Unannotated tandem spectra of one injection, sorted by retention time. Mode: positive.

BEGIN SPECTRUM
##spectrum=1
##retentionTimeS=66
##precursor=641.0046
Ion m/z | Height
----- | -----
261.077 | 12
297.122 | 17
305.150 | 12
323.023 | 12
333.095 | 11
337.103 | 11
337.125 | 12
540.007 | 12
562.026 | 15
601.966 | 19
602.029 | 100
603.026 | 16
622.037 | 19
641.000 | 25
END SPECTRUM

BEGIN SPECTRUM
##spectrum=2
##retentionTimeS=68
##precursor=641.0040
Ion m/z | Height
----- | -----
122.993 | 12
127.043 | 10
168.005 | 15
168.106 | 10
188.011 | 11
299.118 | 11
371.165 | 11
397.087 | 11
471.970 | 11
540.007 | 10
582.013 | 16
602.024 | 100
603.042 | 13
618.992 | 12
END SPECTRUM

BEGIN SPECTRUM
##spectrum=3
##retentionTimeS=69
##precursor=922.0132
Ion m/z | Height
----- | -----
207.097 | 3
281.128 | 4
297.123 | 3
298.133 | 3
302.102 | 3
305.136 | 10
434.987 | 4
481.221 | 4
561.577 | 3
602.013 | 3
658.999 | 3
677.986 | 4
684.047 | 4
922.005 | 100
END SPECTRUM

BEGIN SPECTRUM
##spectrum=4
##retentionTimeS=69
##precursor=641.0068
Ion m/z | Height
----- | -----
164.080 | 13
171.121 | 16
173.090 | 14
192.145 | 14
215.143 | 19
285.097 | 14
306.076 | 13
313.116 | 14
341.211 | 12
373.000 | 14
469.170 | 18
602.021 | 100
603.039 | 23
641.001 | 20
END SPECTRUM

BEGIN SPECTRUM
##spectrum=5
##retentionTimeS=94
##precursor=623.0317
Ion m/z | Height
----- | -----
289.943 | 8
331.953 | 12
351.959 | 10
393.970 | 24
413.975 | 13
415.973 | 15
455.987 | 20
457.982 | 7
475.993 | 23
477.989 | 40
540.005 | 100
541.009 | 11
558.016 | 30
623.031 | 91
END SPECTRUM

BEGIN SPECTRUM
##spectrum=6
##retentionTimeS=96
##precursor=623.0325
Ion m/z | Height
----- | -----
289.943 | 7
331.953 | 12
351.960 | 8
393.970 | 25
413.977 | 14
415.970 | 16
455.986 | 19
457.984 | 7
475.993 | 25
477.988 | 43
540.005 | 100
541.009 | 13
558.016 | 32
623.032 | 97
END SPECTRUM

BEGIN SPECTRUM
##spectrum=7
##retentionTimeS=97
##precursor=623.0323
Ion m/z | Height
----- | -----
289.944 | 6
331.953 | 12
351.960 | 8
393.970 | 23
413.976 | 16
415.973 | 15
455.988 | 21
457.984 | 6
475.994 | 23
477.989 | 37
540.006 | 100
541.009 | 12
558.017 | 35
623.032 | 92
END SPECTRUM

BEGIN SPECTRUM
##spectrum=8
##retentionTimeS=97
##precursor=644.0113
Ion m/z | Height
----- | -----
167.101 | 6
180.067 | 7
331.960 | 9
343.927 | 7
373.978 | 8
392.126 | 6
433.010 | 8
501.168 | 6
540.011 | 9
582.017 | 9
596.182 | 7
598.317 | 7
602.022 | 53
644.012 | 100
END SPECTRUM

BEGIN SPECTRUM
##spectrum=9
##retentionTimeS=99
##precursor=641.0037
Ion m/z | Height
----- | -----
167.090 | 10
173.077 | 10
251.060 | 10
309.059 | 11
340.186 | 9
386.121 | 9
450.250 | 9
538.008 | 9
583.006 | 14
602.021 | 100
603.020 | 21
638.214 | 12
639.203 | 9
641.007 | 20
END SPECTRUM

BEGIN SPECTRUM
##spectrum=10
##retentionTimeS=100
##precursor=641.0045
Ion m/z | Height
----- | -----
187.070 | 9
331.118 | 10
334.923 | 13
356.094 | 9
358.199 | 12
393.269 | 10
415.160 | 9
534.984 | 11
562.003 | 14
575.125 | 11
602.019 | 100
603.014 | 17
604.026 | 11
623.045 | 12
END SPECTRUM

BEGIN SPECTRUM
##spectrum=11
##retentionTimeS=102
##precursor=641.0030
Ion m/z | Height
----- | -----
120.981 | 7
201.087 | 9
323.144 | 11
339.057 | 7
350.965 | 8
354.269 | 7
360.317 | 9
435.104 | 10
517.989 | 12
536.137 | 7
582.003 | 20
602.024 | 100
603.018 | 11
641.002 | 8
END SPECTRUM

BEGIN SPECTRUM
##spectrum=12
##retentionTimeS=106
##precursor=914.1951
Ion m/z | Height
----- | -----
275.076 | 5
291.129 | 8
293.096 | 23
293.174 | 100
294.136 | 5
294.176 | 23
295.080 | 20
295.120 | 12
295.154 | 9
295.186 | 9
545.009 | 6
601.026 | 6
622.145 | 6
644.011 | 28
END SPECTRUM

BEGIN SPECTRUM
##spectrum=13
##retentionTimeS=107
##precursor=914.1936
Ion m/z | Height
----- | -----
124.107 | 4
263.058 | 6
291.168 | 7
293.104 | 11
293.170 | 100
294.100 | 7
294.181 | 21
295.152 | 7
295.182 | 6
296.147 | 7
336.995 | 4
563.599 | 5
644.010 | 25
645.027 | 5
END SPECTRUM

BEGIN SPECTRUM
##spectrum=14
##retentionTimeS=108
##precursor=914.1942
Ion m/z | Height
----- | -----
291.102 | 5
291.153 | 6
293.086 | 11
293.172 | 100
294.117 | 7
294.178 | 36
295.151 | 10
297.168 | 5
303.133 | 4
567.075 | 5
621.991 | 6
622.024 | 4
644.011 | 36
667.636 | 6
END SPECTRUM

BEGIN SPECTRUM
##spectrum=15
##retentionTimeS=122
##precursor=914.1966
Ion m/z | Height
----- | -----
136.080 | 20
197.116 | 6
291.123 | 11
291.158 | 20
293.171 | 100
294.181 | 24
295.116 | 18
295.173 | 18
417.108 | 5
603.066 | 6
622.049 | 9
643.157 | 6
644.016 | 46
645.017 | 10
END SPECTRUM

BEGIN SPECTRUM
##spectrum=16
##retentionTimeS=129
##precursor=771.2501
Ion m/z | Height
----- | -----
370.094 | 14
380.075 | 12
398.086 | 40
399.091 | 10
455.103 | 15
456.111 | 10
571.154 | 11
581.149 | 13
599.163 | 23
600.178 | 16
743.245 | 10
753.235 | 17
769.253 | 14
771.248 | 100
END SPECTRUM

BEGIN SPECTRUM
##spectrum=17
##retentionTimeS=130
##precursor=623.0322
Ion m/z | Height
----- | -----
289.942 | 6
331.953 | 13
351.960 | 9
393.970 | 24
413.976 | 14
415.972 | 14
455.986 | 19
457.985 | 6
475.993 | 21
477.989 | 41
540.007 | 100
541.008 | 11
558.016 | 34
623.032 | 96
END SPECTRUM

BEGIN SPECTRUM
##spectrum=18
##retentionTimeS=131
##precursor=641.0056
Ion m/z | Height
----- | -----
110.081 | 11
185.146 | 11
200.146 | 10
325.160 | 16
411.216 | 13
423.185 | 10
430.067 | 12
455.904 | 10
536.054 | 10
558.004 | 11
602.026 | 100
603.003 | 11
637.971 | 10
641.000 | 12
END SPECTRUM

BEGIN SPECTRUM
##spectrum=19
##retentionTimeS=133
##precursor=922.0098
Ion m/z | Height
----- | -----
191.103 | 4
210.115 | 4
244.085 | 4
260.056 | 3
275.174 | 4
291.114 | 4
297.114 | 4
301.074 | 22
302.079 | 5
305.128 | 4
335.154 | 3
502.154 | 3
789.988 | 5
922.012 | 100
END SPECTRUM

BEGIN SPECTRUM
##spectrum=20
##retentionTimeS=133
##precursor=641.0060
Ion m/z | Height
----- | -----
149.948 | 15
267.174 | 10
323.144 | 10
325.159 | 10
339.142 | 15
341.129 | 11
341.159 | 10
382.208 | 10
447.543 | 10
450.188 | 10
582.004 | 13
602.023 | 100
603.027 | 25
604.023 | 9
END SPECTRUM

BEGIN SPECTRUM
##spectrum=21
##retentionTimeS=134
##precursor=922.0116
Ion m/z | Height
----- | -----
214.076 | 4
227.033 | 4
264.162 | 4
277.140 | 4
301.074 | 29
302.066 | 5
303.079 | 4
303.124 | 4
305.130 | 5
339.186 | 4
542.142 | 4
644.009 | 4
789.977 | 5
922.014 | 100
END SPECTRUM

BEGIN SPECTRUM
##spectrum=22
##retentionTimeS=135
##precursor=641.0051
Ion m/z | Height
----- | -----
129.064 | 13
166.059 | 15
173.124 | 15
179.089 | 13
267.079 | 12
273.110 | 12
295.102 | 16
327.179 | 12
330.136 | 12
339.154 | 23
373.185 | 13
582.022 | 16
602.027 | 100
603.054 | 12
END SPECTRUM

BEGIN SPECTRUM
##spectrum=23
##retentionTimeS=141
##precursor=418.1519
Ion m/z | Height
----- | -----
159.082 | 14
171.119 | 15
175.079 | 33
177.092 | 13
199.114 | 26
203.073 | 41
217.124 | 31
221.083 | 100
222.086 | 13
227.110 | 14
235.041 | 12
245.118 | 47
277.089 | 16
295.099 | 17
END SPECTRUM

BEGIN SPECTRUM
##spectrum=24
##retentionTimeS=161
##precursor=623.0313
Ion m/z | Height
----- | -----
289.944 | 7
331.953 | 12
351.960 | 10
393.969 | 23
413.976 | 15
415.972 | 15
455.986 | 21
457.983 | 7
475.993 | 21
477.988 | 39
540.005 | 100
541.008 | 14
558.017 | 36
623.032 | 95
END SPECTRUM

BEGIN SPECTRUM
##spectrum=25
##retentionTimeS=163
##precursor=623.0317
Ion m/z | Height
----- | -----
289.943 | 7
331.954 | 12
351.958 | 8
393.969 | 23
413.976 | 17
415.971 | 16
455.987 | 22
457.982 | 7
475.993 | 24
477.988 | 42
540.006 | 100
541.010 | 14
558.016 | 37
623.032 | 97
END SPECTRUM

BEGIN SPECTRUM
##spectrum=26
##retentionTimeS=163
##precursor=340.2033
Ion m/z | Height
----- | -----
95.054 | 17
113.065 | 100
114.068 | 18
116.073 | 28
159.117 | 16
194.127 | 23
195.114 | 37
199.183 | 45
211.157 | 15
212.143 | 18
227.174 | 19
229.159 | 16
321.166 | 18
324.197 | 17
END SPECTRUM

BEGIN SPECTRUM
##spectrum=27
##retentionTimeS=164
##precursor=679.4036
Ion m/z | Height
----- | -----
113.064 | 35
182.120 | 22
195.113 | 18
209.128 | 15
227.143 | 18
323.208 | 10
324.195 | 15
339.190 | 17
341.216 | 18
549.341 | 31
550.339 | 15
567.353 | 19
568.354 | 13
679.402 | 100
END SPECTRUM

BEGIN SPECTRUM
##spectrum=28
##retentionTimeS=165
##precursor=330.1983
Ion m/z | Height
----- | -----
116.112 | 33
166.065 | 23
171.148 | 63
173.130 | 23
174.080 | 15
185.167 | 32
213.125 | 27
220.105 | 27
231.171 | 29
233.139 | 18
237.135 | 100
261.131 | 24
279.143 | 28
328.178 | 20
END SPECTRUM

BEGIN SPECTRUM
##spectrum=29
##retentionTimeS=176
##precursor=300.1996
Ion m/z | Height
----- | -----
102.096 | 28
123.122 | 32
131.091 | 13
132.107 | 19
143.121 | 100
145.050 | 14
159.066 | 21
171.120 | 16
189.127 | 29
202.110 | 74
203.111 | 23
216.124 | 61
217.126 | 20
245.148 | 16
END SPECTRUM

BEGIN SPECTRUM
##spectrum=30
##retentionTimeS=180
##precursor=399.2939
Ion m/z | Height
----- | -----
104.111 | 11
114.096 | 2
117.076 | 2
118.092 | 7
135.082 | 2
155.085 | 2
171.149 | 11
183.149 | 8
191.109 | 2
199.146 | 3
201.162 | 100
202.163 | 12
384.155 | 2
397.195 | 2
END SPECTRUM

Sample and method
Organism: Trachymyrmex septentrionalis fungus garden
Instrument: maXis
Time: day 4
Treatment: Trichoderma sp. JKS1884
Extract: dichloromethane:methanol 2:1
Material: fungus garden
Data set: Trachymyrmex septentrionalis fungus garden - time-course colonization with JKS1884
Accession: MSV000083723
